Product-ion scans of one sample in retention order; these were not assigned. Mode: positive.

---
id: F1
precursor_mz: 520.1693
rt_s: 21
masses: [88.0394,114.0363,127.0377,132.0463,136.0753,160.0421,165.0536,178.0529,179.0419,179.0512,180.0669,182.0798]
heights: [400,31,38,41,163,66,189,1000,78,86,91,194]

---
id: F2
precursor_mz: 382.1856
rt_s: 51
masses: [84.0562,84.0816,85.0878,154.1220,162.0768,172.1302,173.1356,176.0706,200.1291,203.0485,218.1378,219.1437,220.1270,237.0247,252.0748]
heights: [58,1000,54,359,64,355,55,91,96,62,66,73,122,86,101]

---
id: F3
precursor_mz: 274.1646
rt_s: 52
masses: [84.0550,84.0810,85.0848,113.0614,126.0906,144.1005,145.1039,212.1626,214.1431,274.1621]
heights: [33,633,33,38,63,1000,93,41,33,209]

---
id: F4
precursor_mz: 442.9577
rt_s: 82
masses: [108.0455,124.0860,140.0682,156.0129,185.0083,204.0425,232.9733,233.9736,234.9693,250.9821,254.1009,441.1409]
heights: [62,98,183,30,39,156,1000,101,113,62,62,171]

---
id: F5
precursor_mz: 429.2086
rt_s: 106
masses: [249.1437,411.1965,427.1924,429.2086]
heights: [39,61,101,1000]

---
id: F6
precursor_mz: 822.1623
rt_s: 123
masses: [85.0279,127.0388,145.0492,303.0484,304.0527,325.0300,333.0558,347.0947,348.0988,363.0602,381.0717,479.0832,480.0849,649.1375,650.1458,665.1034,666.1044,683.1141]
heights: [60,84,185,371,69,54,67,1000,158,66,199,228,67,584,126,515,179,74]

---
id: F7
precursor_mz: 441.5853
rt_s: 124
masses: [201.0072,219.0159,237.0280,255.0379,279.0369,303.0497,304.0549,333.0539,363.0601,377.0216,381.0696,395.0297]
heights: [47,67,172,86,40,1000,170,32,55,41,63,111]

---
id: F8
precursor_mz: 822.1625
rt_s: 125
masses: [85.0291,127.0383,145.0495,303.0477,333.0564,347.0944,348.0974,363.0601,381.0706,479.0840,480.0840,572.0927,649.1395,650.1387,665.1017,666.1036,667.1078,683.1149]
heights: [64,79,158,358,51,1000,115,87,181,241,64,71,578,121,566,201,60,54]

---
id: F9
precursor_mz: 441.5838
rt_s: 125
masses: [158.9984,219.0193,237.0274,255.0371,279.0383,303.0499,304.0521,363.0573,377.0155,381.0649,395.0289,396.0313]
heights: [31,80,259,80,40,1000,173,63,45,55,143,35]

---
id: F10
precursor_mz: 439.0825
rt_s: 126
masses: [219.0217,237.0276,255.0372,261.0325,303.0484,304.0529,363.0609,377.0203,381.0688,395.0298]
heights: [69,177,40,32,1000,118,46,48,49,134]

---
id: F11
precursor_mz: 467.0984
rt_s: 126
masses: [149.0238,153.0185,195.0276,219.0189,231.0667,237.0265,255.0361,259.0580,261.0327,279.0394,287.0561,303.0085,303.0492,304.0537,305.0622,333.0557,381.0665,395.0262]
heights: [81,162,78,90,109,185,45,261,44,80,97,44,1000,163,87,66,82,114]

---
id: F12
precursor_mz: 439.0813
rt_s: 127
masses: [201.0047,219.0180,237.0273,255.0354,261.0368,303.0497,304.0518,363.0565,377.0174,381.0683,395.0287,396.0305]
heights: [32,109,177,49,31,1000,103,64,64,60,122,36]

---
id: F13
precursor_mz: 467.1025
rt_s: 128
masses: [149.0220,153.0151,161.0128,195.0275,219.0231,231.0630,237.0278,259.0613,260.0571,279.0383,287.0519,303.0492,304.0520,305.0626,363.0633,377.0135,381.0755,395.0305]
heights: [115,142,74,84,110,164,216,290,72,99,152,1000,206,181,66,67,82,90]

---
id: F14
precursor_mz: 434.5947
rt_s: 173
masses: [97.0280,98.9767,127.0384,146.9942,161.0121,179.0241,219.0151,237.0297,261.0343,270.0397,303.0507,304.0532,359.0098,377.0173,378.0264,395.0260,396.0327,419.0268]
heights: [80,75,107,60,44,47,91,134,143,115,1000,250,82,365,60,763,115,49]

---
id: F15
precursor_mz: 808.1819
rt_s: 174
masses: [127.0377,145.0484,303.0471,347.0947,414.2174,465.1012,487.0829,488.0904,521.0607,565.1030,565.6028,646.1279,649.1359,650.1399,651.1402,665.1013,727.1555,727.6526]
heights: [65,92,258,60,75,148,410,76,104,101,94,91,1000,265,75,97,74,79]

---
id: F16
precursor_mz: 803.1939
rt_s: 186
masses: [85.0289,145.0488,303.0493,304.0532,317.0646,318.0681,479.0825,480.0852,481.0881]
heights: [32,63,1000,170,382,63,632,147,34]

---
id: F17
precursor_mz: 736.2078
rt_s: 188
masses: [130.0495,148.0240,177.0323,185.0414,188.0191,217.0468,234.0251,251.0510,252.0533,253.0482,305.0617,306.0661,317.0628,363.0702,379.1001,380.0946,381.0978,382.0931]
heights: [247,345,185,58,41,203,102,874,95,69,208,37,40,35,441,1000,175,96]

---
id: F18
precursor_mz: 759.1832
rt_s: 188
masses: [104.9819,130.0495,148.0245,177.0324,188.0197,234.0246,251.0504,252.0547,253.0481,305.0625,306.0649,317.0605,380.0286,380.0943,381.0991,382.0908,402.0770]
heights: [33,226,373,208,61,128,968,78,84,209,39,56,34,1000,175,84,91]

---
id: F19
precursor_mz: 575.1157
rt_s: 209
masses: [147.0430,148.0475,177.0060,219.0166,237.0288,245.0505,279.0372,303.0499,304.0533,321.0504,363.0574,383.0602,411.1287,413.1146,419.0292,479.0915,563.0711,573.2401]
heights: [588,64,54,140,174,72,239,1000,122,99,71,60,161,124,80,68,84,64]

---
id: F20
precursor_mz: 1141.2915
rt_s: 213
masses: [177.0542,178.0575,195.0641,303.0494,304.0533,339.1075,340.1103,479.0819,480.0852,481.0893]
heights: [923,95,49,572,93,592,103,1000,237,47]

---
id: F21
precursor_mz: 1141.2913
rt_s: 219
masses: [177.0540,178.0574,303.0496,304.0526,339.1074,479.0827,480.0855,481.0891]
heights: [671,71,457,73,149,1000,208,47]

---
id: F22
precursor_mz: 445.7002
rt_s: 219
masses: [97.0282,99.0437,109.0275,127.0381,145.0288,145.0490,146.0602,159.0247,177.0538,178.0569,195.0657,217.1340,231.0504]
heights: [54,33,34,83,229,85,41,43,1000,149,221,37,40]

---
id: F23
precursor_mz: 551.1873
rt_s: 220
masses: [161.0950,179.1065,201.0548,225.1110,255.1123,283.1059,295.1054,301.1167,311.1031,312.1060,313.1169,329.1131,330.1163,339.0958,357.1082,358.1111,389.1346,390.1381]
heights: [84,62,50,53,83,185,76,66,156,54,126,1000,223,78,547,141,786,185]

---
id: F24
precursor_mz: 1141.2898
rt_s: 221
masses: [145.0274,177.0538,178.0573,195.0661,287.0536,288.0580,303.0500,304.0541,339.1077,340.1119,463.0868,464.0919,479.0813,480.0848,481.0884,685.1964]
heights: [40,1000,100,60,155,31,497,75,207,32,399,79,969,250,54,30]

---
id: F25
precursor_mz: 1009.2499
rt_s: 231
masses: [175.0378,207.0646,208.0679,225.0755,303.0493,304.0525,369.1177,370.1198,479.0827,480.0849,481.0866]
heights: [32,705,76,33,980,169,352,89,1000,212,51]

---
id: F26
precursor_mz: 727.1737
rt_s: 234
masses: [97.0286,109.0302,127.0393,145.0509,159.0294,177.0354,177.0555,307.0994,317.0646,318.0703,319.0765,339.1187,413.0768,724.2548]
heights: [31,37,98,34,56,35,115,30,1000,190,50,75,36,34]

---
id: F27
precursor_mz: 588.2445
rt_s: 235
masses: [84.0813,85.0845,250.1428,251.1459,588.2438]
heights: [1000,58,130,43,261]

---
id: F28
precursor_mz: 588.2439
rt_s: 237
masses: [84.0813,85.0852,131.0515,137.0597,175.0737,209.1530,219.0965,220.1302,250.1455,291.0997,311.1262,323.1240,588.2440]
heights: [1000,62,40,142,82,86,70,43,56,31,49,51,322]

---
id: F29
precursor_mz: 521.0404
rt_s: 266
masses: [133.0801,137.0618,151.0770,175.0746,185.0053,216.9811,237.0365,255.0476,270.0140,271.0305,325.1670,343.0287,344.0315,345.2457,431.0256,432.0336,433.0197,521.0393]
heights: [45,186,47,65,48,133,143,51,80,52,46,482,76,51,1000,315,231,102]

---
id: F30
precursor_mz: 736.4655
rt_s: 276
masses: [84.0831,144.1004,167.0719,177.0564,246.1355,269.1949,287.1999,288.1443,289.1486,317.0666,373.1238,437.2220,718.4526,719.4587,720.4636]
heights: [36,35,45,72,34,47,56,254,46,41,40,42,1000,492,101]

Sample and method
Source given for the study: food metagenome
Instrument: maXis
Run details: material: food; method: C18 reverse phase, positive ESI, maXis Impact HD
Title: GFOP - Food - Plate1-26;28
Repository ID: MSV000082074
